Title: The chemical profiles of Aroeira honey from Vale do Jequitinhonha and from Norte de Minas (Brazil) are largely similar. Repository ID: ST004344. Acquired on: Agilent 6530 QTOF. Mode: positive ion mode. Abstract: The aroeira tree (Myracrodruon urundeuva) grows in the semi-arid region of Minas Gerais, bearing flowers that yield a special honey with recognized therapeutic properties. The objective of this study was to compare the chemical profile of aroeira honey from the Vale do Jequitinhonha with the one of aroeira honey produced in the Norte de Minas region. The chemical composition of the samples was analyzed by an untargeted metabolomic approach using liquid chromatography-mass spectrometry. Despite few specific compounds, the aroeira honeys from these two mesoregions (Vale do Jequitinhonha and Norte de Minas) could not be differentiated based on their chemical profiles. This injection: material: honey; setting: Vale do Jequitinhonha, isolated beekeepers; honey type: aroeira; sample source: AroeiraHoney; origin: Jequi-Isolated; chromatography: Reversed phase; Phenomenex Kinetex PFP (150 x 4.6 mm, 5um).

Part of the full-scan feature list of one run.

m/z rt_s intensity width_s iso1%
134.096 451 4.8e3 5 -
217.104 451 2.1e3 6 -
308.111 451 2.0e3 4 -
337.088 451 1.2e3 4 -
311.138 451 1.1e3 13 -
146.060 452 4.5e3 5 17
317.115 452 2.1e3 5 -
380.137 452 1.1e3 5 -
322.202 452 3.8e3 6 -
313.128 452 3.5e3 6 -
308.115 452 1.7e3 5 -
310.098 452 1.6e3 5 -
289.118 452 1.3e3 6 -
140.961 452 1.1e3 9 -
373.183 453 3.4e3 5 -
265.022 453 1.2e3 4 -
316.997 453 1.1e3 4 -
368.103 453 1.1e3 5 -
313.181 453 1.2e3 4 -
370.186 453 1.1e3 5 -
137.060 454 2.5e3 6 -
165.054 454 2.2e3 3 -
281.104 454 1.8e3 4 -
545.127 454 1.7e3 3 -
273.122 454 1.3e3 3 -
391.198 454 1.3e3 7 -
581.098 454 1.2e3 3 -
323.204 454 1.1e3 8 -
327.108 455 1.3e3 3 -
173.107 455 1.1e3 4 -
309.098 455 4.8e3 5 -
502.191 455 2.2e3 5 30
127.039 455 1.3e3 43 -
114.066 455 1.2e3 4 -
351.081 455 1.2e3 24 -
303.141 455 1.1e3 10 -
112.956 456 1.8e3 38 -
109.065 456 1.6e3 5 -
138.964 456 1.4e3 20 -
122.054 456 1.1e3 4 -
121.029 457 3.1e3 61 -
236.129 457 2.0e3 9 -
329.173 457 1.9e3 13 -
195.116 457 1.2e3 4 -
203.091 458 1.2e3 4 -
202.088 458 2.8e3 4 -
303.171 458 1.8e3 6 -
441.802 458 1.2e3 20 -
124.965 458 1.1e3 3 -
174.991 458 1.1e3 14 -
134.893 459 1.4e3 26 -
234.151 459 1.5e3 4 -
323.073 459 1.1e3 4 -
313.124 460 1.4e3 6 -
279.159 460 1.3e3 17 -
141.004 460 1.3e3 9 -
398.180 460 1.2e3 5 -
131.070 460 1.1e3 3 -
280.155 460 1.4e3 7 -
334.128 461 2.8e3 5 -
300.181 461 2.3e3 3 -
400.197 461 2.0e3 7 -
179.070 462 4.7e3 11 15
165.102 462 4.2e3 4 19
389.177 462 2.2e3 5 -
150.091 462 1.8e3 10 -
208.097 462 1.5e3 10 -
265.024 462 1.3e3 13 -
216.124 462 1.3e3 4 -
121.097 462 1.3e3 3 -
207.032 462 1.2e3 23 -
311.135 462 1.1e3 6 -
215.119 463 2.8e3 4 -
262.134 463 2.2e3 5 -
297.240 463 1.9e3 43 -
402.114 463 1.5e3 9 -
281.136 463 1.2e3 6 -
104.107 463 1.1e3 8 -
196.096 463 2.1e3 11 -
427.161 463 2.0e3 4 41
382.147 463 1.6e3 18 -
148.076 463 1.5e3 6 -
370.185 463 1.1e3 6 -
175.087 464 4.4e3 4 -
239.146 464 2.0e3 5 -
233.131 464 1.8e3 6 -
461.157 464 1.8e3 4 -
136.113 464 1.7e3 4 -
198.092 464 1.5e3 4 -
133.065 464 1.3e3 8 -
295.138 464 1.3e3 9 -
255.268 464 1.2e3 19 -
360.155 464 2.9e3 12 -
305.142 464 1.3e3 5 -
312.144 465 3.5e3 11 -
162.055 465 2.7e3 5 -
132.044 465 1.9e3 5 -
313.144 465 1.3e3 4 -
323.133 466 2.0e3 9 -
219.078 466 1.8e3 6 -
309.098 466 3.5e3 6 -
146.060 466 2.9e3 6 -
126.968 466 1.3e3 7 -
320.116 466 1.1e3 4 -
290.140 467 2.3e3 5 -
277.098 467 1.4e3 6 -
165.055 467 1.1e3 10 -
320.186 467 1.1e3 5 -
279.160 467 1.1e3 4 -
153.138 467 2.9e3 41 -
376.081 467 2.2e3 5 -
377.170 467 1.6e3 4 -
303.145 468 1.2e3 7 -
201.103 468 1.1e3 7 -
264.125 469 2.0e3 3 -
188.107 469 1.4e3 4 -
234.113 469 1.2e3 4 -
175.088 470 1.7e3 7 -
298.165 470 1.3e3 8 -
186.148 470 1.7e3 8 -
291.140 470 1.1e3 7 -
257.093 471 1.5e3 3 -
441.801 471 1.3e3 12 -
197.069 471 1.4e3 3 -
289.095 471 1.3e3 6 -
144.079 471 1.1e3 10 -
303.171 472 2.6e3 5 25
175.086 472 2.0e3 7 -
158.078 472 1.6e3 3 -
131.068 472 1.1e3 4 -
441.061 472 1.1e3 2 -
275.110 472 2.8e3 12 -
105.034 472 1.2e3 11 -
216.979 472 1.2e3 9 -
234.150 473 1.2e3 9 -
231.120 473 3.8e3 14 -
141.004 473 1.5e3 6 -
127.074 473 1.1e3 10 -
146.060 474 1.8e3 7 -
124.960 474 1.1e3 14 -
223.098 475 1.6e3 6 -
363.117 475 1.5e3 28 -
123.099 475 1.3e3 7 -
234.147 475 1.2e3 6 -
138.964 475 1.2e3 12 -
171.092 476 1.8e3 4 -
217.104 476 1.5e3 31 -
309.097 476 1.4e3 5 -
327.133 476 3.5e3 3 -
123.044 476 3.4e3 5 -
343.136 476 2.0e3 5 -
207.035 476 1.1e3 5 -
379.185 477 2.4e3 4 27
328.137 477 1.6e3 10 -
371.167 477 3.3e3 4 -
387.162 477 3.2e3 5 -
359.121 477 2.8e3 7 -
236.128 477 2.2e3 5 -
119.049 477 2.0e3 5 -
141.000 477 1.2e3 17 -
319.129 478 4.7e3 17 -
107.049 478 4.4e3 5 -
240.061 478 4.3e3 5 -
234.044 478 3.5e3 5 -
218.079 478 2.4e3 5 -
429.137 478 1.8e3 4 -
349.140 478 1.5e3 7 -
149.081 478 1.4e3 4 -
332.022 478 1.3e3 4 -
138.097 478 1.3e3 6 -
244.098 478 1.1e3 13 -
108.057 478 5.0e3 4 -
120.056 478 3.5e3 4 -
149.059 478 2.9e3 9 -
365.106 478 2.2e3 8 -
117.058 478 2.1e3 4 -
391.206 478 1.6e3 10 -
104.056 478 1.4e3 3 -
285.993 478 1.3e3 4 -
279.159 478 1.3e3 15 -
485.212 478 1.2e3 9 -
151.132 479 1.6e3 4 -
485.128 479 1.4e3 6 -
305.151 479 3.2e3 4 -
351.080 479 1.6e3 33 -
320.130 479 1.3e3 14 -
124.041 479 1.1e3 3 -
367.150 480 1.8e3 9 -
135.044 480 1.6e3 13 -
254.094 480 3.5e3 5 -
310.128 480 2.5e3 15 -
296.149 480 2.0e3 13 -
314.160 480 1.8e3 13 -
382.145 480 1.1e3 9 -
255.093 481 1.1e3 4 -
315.157 481 1.9e3 38 -
591.121 481 1.4e3 3 -
111.044 481 1.3e3 47 -
545.126 481 1.1e3 3 -
228.102 482 1.8e3 4 -
303.148 482 1.3e3 6 -
309.097 482 4.6e3 8 32
165.054 482 2.0e3 6 -
463.170 482 1.8e3 5 -
287.108 482 1.2e3 4 -
368.108 483 1.7e3 5 -
339.098 483 1.3e3 3 -
289.088 483 1.6e3 17 -
237.074 483 1.3e3 3 -
387.118 483 1.2e3 8 -
140.958 483 1.1e3 5 -
239.094 483 1.1e3 4 -
258.074 484 2.8e3 4 -
191.001 484 1.1e3 5 -
351.154 484 2.1e3 6 -
295.116 484 1.6e3 5 -
238.107 485 2.1e3 4 -
105.034 485 1.7e3 6 -
266.140 485 1.5e3 5 -
338.150 485 3.2e3 5 -
234.148 485 1.2e3 15 -
367.153 485 1.1e3 4 -
178.086 486 4.9e3 4 21
314.164 486 1.8e3 4 -
236.130 486 1.4e3 7 -
227.124 486 3.6e3 5 -
149.057 487 1.6e3 4 -
104.050 487 1.3e3 8 -
323.074 487 1.2e3 8 -
133.061 487 1.2e3 4 -
242.092 487 3.7e3 3 -
393.297 487 1.4e3 35 -
123.099 487 1.3e3 8 -
277.115 487 1.2e3 6 -
243.941 487 1.1e3 9 -
223.095 487 1.1e3 3 -
297.237 488 1.4e3 6 -
223.062 488 1.2e3 12 -
161.064 488 2.1e3 4 -
204.063 488 1.6e3 5 -
116.931 488 1.4e3 34 -
390.182 488 1.2e3 9 -
126.964 488 1.2e3 3 -
135.080 489 4.4e3 5 -
320.187 489 1.8e3 4 -
233.133 489 1.1e3 6 -
281.100 489 1.1e3 4 -
365.101 489 1.1e3 4 -
257.092 489 4.5e3 4 -
201.103 489 2.8e3 5 -
266.138 490 3.4e3 5 24
150.126 490 3.0e3 6 -
382.149 490 1.3e3 21 -
356.133 490 1.3e3 5 -
126.949 490 1.2e3 9 -
327.135 490 2.6e3 5 -
128.951 490 2.4e3 42 -
100.932 490 1.9e3 10 -
166.958 490 1.4e3 20 -
303.141 491 1.7e3 9 -
135.044 491 1.5e3 5 -
334.105 491 1.3e3 11 -
481.181 491 1.4e3 6 -
273.123 492 1.6e3 9 -
123.116 492 1.3e3 18 -
493.179 492 1.1e3 4 -
307.177 492 2.0e3 4 -
565.271 492 1.2e3 3 -
110.067 492 1.1e3 5 -
451.171 493 4.1e3 4 -
279.135 493 2.7e3 4 -
265.021 493 1.1e3 8 -
227.122 493 1.6e3 6 -
161.060 493 1.6e3 13 -
158.060 494 2.6e3 5 -
465.186 494 1.1e3 6 -
350.142 494 4.4e3 6 -
170.995 494 1.4e3 33 -
337.132 494 1.1e3 3 -
225.109 495 3.7e3 8 -
303.136 495 3.1e3 9 -
408.165 495 1.7e3 19 -
329.172 496 2.0e3 55 -
188.071 496 2.0e3 8 -
391.283 496 1.4e3 22 -
351.141 496 1.3e3 4 -
207.032 496 1.1e3 9 -
229.098 496 2.9e3 7 -
146.060 497 4.7e3 5 -
306.153 497 3.7e3 8 -
240.942 497 2.9e3 563 -
389.132 497 2.9e3 6 -
217.104 497 1.4e3 13 -
365.106 497 1.3e3 8 -
273.184 497 1.1e3 20 -
165.062 497 1.1e3 3 -
211.087 497 2.8e3 4 -
329.076 497 1.3e3 3 -
213.063 497 1.1e3 4 -
321.144 498 2.6e3 13 -
290.111 498 2.3e3 5 -
174.077 498 1.7e3 12 -
158.095 498 1.3e3 5 -
144.101 498 1.3e3 3 -
145.083 498 1.3e3 7 -
325.164 498 1.2e3 4 -
135.044 498 2.4e3 4 -
207.113 499 1.9e3 5 -
410.136 499 2.3e3 2 38
249.122 499 1.8e3 4 -
262.107 499 1.2e3 3 -
185.108 500 2.3e3 10 -
276.122 500 1.7e3 8 -
279.158 500 1.3e3 11 -
112.956 500 1.7e3 30 -
334.108 500 1.5e3 4 -
108.081 500 1.3e3 17 -
311.138 501 1.1e3 11 -
382.147 501 1.4e3 27 -
347.085 501 1.4e3 9 -
231.119 501 1.1e3 15 -
133.064 502 2.0e3 6 -
274.107 502 1.9e3 6 -
234.146 502 1.2e3 7 -
283.105 502 1.6e3 3 -
334.105 502 1.5e3 5 -
110.071 502 1.4e3 13 -
127.038 502 1.3e3 20 -
304.130 503 2.5e3 5 -
267.120 503 2.3e3 4 -
243.941 503 1.2e3 8 -
347.129 503 1.1e3 3 -
116.976 503 2.4e3 28 -
405.167 503 1.3e3 6 -
259.079 503 1.1e3 8 -
319.128 504 3.2e3 5 -
109.101 504 1.1e3 18 -
179.070 504 1.7e3 8 -
242.081 504 1.5e3 4 -
128.144 504 1.1e3 8 -
126.968 505 1.1e3 8 -
279.135 505 1.7e3 8 -
137.964 505 1.2e3 42 -
356.188 505 1.1e3 7 -
321.132 506 3.0e3 6 -
283.175 506 2.4e3 5 20
289.096 506 1.9e3 3 -
105.033 506 1.4e3 7 -
357.099 506 1.3e3 5 -
127.072 506 1.2e3 15 -
126.948 506 1.1e3 5 -
400.149 506 1.1e3 5 -
245.101 506 1.1e3 5 -
105.070 506 4.2e3 5 -
144.099 506 1.3e3 4 -
166.962 506 1.1e3 5 -
347.123 507 3.5e3 4 -
265.023 507 1.9e3 9 -
194.117 507 1.8e3 5 -
135.044 507 1.7e3 5 -
244.943 507 1.6e3 5 -
148.112 507 1.1e3 5 -
499.143 507 3.6e3 5 25
304.119 507 1.9e3 3 -
109.065 507 1.1e3 6 -
167.107 507 1.1e3 6 -
149.057 508 2.0e3 13 -
149.097 508 1.1e3 4 -
234.149 508 1.1e3 9 -
225.109 508 2.5e3 5 -
461.156 508 1.3e3 4 -
507.263 509 1.6e3 5 -
334.104 509 1.3e3 2 -
207.030 509 1.2e3 15 -
294.132 510 1.1e3 4 -
320.182 510 1.1e3 5 -
279.159 510 1.1e3 4 -
241.099 510 1.6e3 5 -
279.131 510 1.4e3 4 -
287.110 511 2.8e3 5 -
325.119 511 2.7e3 5 -
211.086 511 2.4e3 4 -
170.996 511 1.6e3 2 -
390.176 511 1.3e3 6 -
214.085 511 1.7e3 5 -
303.141 511 1.5e3 23 -
171.091 511 1.4e3 8 -
309.121 511 1.2e3 4 -
136.074 511 1.1e3 4 -
244.941 512 2.4e3 124 -
171.055 512 2.2e3 3 -
342.153 512 1.4e3 9 -
105.035 512 1.2e3 5 -
179.071 512 1.2e3 9 -
324.146 513 2.4e3 6 -
333.142 513 1.9e3 11 -
329.112 513 1.3e3 9 -
315.156 513 1.4e3 6 -
464.171 513 1.3e3 6 -
135.080 514 1.9e3 5 -
